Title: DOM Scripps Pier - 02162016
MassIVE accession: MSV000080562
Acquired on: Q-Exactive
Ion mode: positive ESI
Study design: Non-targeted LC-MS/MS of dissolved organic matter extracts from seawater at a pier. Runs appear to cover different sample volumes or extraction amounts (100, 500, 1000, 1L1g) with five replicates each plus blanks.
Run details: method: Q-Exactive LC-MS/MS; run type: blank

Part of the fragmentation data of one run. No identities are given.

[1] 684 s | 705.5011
m/z	height
85.102	106
327.079	999
453.219	519
579.360	496
705.502	756

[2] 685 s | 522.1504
m/z	height
91.058	99
149.045	113
167.056	246
239.096	68
281.051	100
283.031	50
299.062	999
344.977	130
359.029	63
415.038	99
503.108	41

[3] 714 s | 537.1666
m/z	height
91.058	175
149.045	194
167.056	384
168.056	137
239.095	93
281.051	100
281.295	204
282.052	106
282.279	704
299.062	889
299.306	151
300.062	999
344.977	135
345.978	170
359.030	62
360.029	111
416.039	162
504.109	79

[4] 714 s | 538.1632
m/z	height
91.058	246
149.045	212
167.056	376
169.052	125
281.050	86
281.296	107
282.278	338
283.053	102
283.283	132
299.062	746
299.306	90
300.062	381
301.059	999
344.976	88
346.975	210
361.028	99
417.036	228
505.106	84

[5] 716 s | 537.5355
m/z	height
91.058	215
149.045	235
150.045	67
167.056	431
168.056	127
239.095	89
240.096	64
281.051	101
282.052	118
282.279	86
299.062	882
300.062	999
301.059	98
344.977	125
345.977	175
360.030	110
416.038	162
504.109	77

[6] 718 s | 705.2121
m/z	height
85.101	163
100.138	39
161.038	32
202.819	31
239.916	31
311.042	41
327.079	999
447.508	36
453.220	484
454.254	39
502.358	35
579.360	505
621.159	34
633.918	36

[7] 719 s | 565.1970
m/z	height
281.295	326
282.279	999
299.306	221
309.326	311
310.310	994
327.337	208

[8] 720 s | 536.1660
m/z	height
91.058	85
149.045	193
167.056	261
221.085	32
223.064	46
225.043	46
239.095	80
281.051	128
283.030	57
299.062	999
344.977	159
359.029	90
415.037	129
503.108	48

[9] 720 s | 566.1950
m/z	height
281.295	331
282.277	999
283.283	886
299.306	220
300.309	178
309.326	288
310.307	865
311.314	949
327.337	172
328.341	213
